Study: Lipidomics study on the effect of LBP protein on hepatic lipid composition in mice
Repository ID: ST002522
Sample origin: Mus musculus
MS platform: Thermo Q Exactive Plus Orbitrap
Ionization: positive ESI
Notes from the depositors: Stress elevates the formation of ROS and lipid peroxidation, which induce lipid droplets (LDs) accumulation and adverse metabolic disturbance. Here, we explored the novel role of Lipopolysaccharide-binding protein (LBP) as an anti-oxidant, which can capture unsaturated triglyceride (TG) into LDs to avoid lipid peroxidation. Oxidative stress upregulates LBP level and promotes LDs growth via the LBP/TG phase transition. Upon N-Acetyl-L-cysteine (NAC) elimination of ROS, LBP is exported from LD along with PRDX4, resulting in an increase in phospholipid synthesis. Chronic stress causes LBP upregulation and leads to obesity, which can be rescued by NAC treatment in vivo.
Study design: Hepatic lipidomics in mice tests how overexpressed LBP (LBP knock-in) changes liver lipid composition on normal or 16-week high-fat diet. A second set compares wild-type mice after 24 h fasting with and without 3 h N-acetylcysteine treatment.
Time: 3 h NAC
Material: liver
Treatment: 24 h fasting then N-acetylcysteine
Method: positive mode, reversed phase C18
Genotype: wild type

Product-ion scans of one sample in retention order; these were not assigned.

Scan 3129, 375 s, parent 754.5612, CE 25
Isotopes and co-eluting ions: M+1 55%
      mass     height
  102.1279       1.00
  184.0730       0.07

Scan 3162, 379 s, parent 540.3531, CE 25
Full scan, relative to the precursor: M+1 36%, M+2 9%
      mass     height
  135.0803       1.00
  116.0529       0.89
  540.3525       0.42
  284.1128       0.23
   88.0219       0.14
  142.0262       0.08
  133.0858       0.06
   89.0600       0.06
  327.2003       0.04
   93.0702       0.04
  150.0403       0.04
  107.0855       0.03

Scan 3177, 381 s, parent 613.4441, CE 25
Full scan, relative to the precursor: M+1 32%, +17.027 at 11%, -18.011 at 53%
      mass     height
  613.4423       1.00
  595.4319       0.22
  356.0700       0.03
  299.0616       0.03
  357.2027       0.03
  301.2366       0.02
  578.5209       0.01
  365.2650       0.01
  391.2773       0.01
  355.0668       0.01
  300.0598       0.01
  581.4402       0.01
  339.1926       0.01
  285.8426       0.01

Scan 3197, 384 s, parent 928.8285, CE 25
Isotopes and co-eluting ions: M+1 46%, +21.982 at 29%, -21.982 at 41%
      mass     height
  339.2872       1.00
  601.5130       0.96
  301.2094       0.78
  338.2762       0.72
  184.0716       0.63
   81.0700       0.54
  340.2940       0.52
  631.5623       0.52
  337.2723       0.47
  293.2106       0.47
  117.1156       0.41
  723.8378       0.38
   95.0854       0.37
  330.3631       0.35

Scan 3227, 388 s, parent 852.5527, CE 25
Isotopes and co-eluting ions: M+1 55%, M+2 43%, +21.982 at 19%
      mass     height
  184.0729       1.00
   86.0968       0.06

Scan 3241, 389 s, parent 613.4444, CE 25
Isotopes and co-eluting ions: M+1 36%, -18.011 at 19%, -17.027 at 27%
      mass     height
  613.4429       1.00
  595.4330       0.13
  357.2026       0.10
  301.2360       0.02
  391.2804       0.01
   95.0860       0.01
  356.0717       0.01
  315.1936       0.01
  300.0625       0.01
  297.1849       0.01
  461.3243       0.01
  339.1925       0.01
  313.2751       0.01
  578.5225       0.01

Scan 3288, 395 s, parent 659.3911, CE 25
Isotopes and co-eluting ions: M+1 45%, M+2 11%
      mass     height
  659.3825       1.00
  314.2748       0.09
  301.2332       0.09
  313.2725       0.07
   89.0601       0.06
  133.0858       0.06
  345.1659       0.04
  482.2477       0.04
  110.9287       0.04
   81.0705       0.04
  255.2838       0.03

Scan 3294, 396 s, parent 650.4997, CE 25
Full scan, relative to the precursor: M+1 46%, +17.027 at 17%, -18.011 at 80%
      mass     height
  109.1012       1.00
  123.1164       0.87
  184.0728       0.79
   95.0492       0.79
   95.0857       0.71
  135.0799       0.70
  151.1119       0.63
  165.1271       0.62
  264.2701       0.61
  151.0746       0.60
   81.0701       0.54
  301.2361       0.53
  337.2728       0.53
  331.1877       0.47

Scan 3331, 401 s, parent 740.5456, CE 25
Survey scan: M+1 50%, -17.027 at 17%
      mass     height
   88.1124       1.00

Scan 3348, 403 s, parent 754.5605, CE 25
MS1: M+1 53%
      mass     height
  102.1280       1.00
  119.0856       0.03

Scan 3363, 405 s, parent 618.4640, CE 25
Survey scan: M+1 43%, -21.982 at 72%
      mass     height
   88.1124       1.00

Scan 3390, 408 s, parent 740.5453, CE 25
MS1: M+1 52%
      mass     height
   88.1124       1.00
  184.0731       0.10
  119.0856       0.03
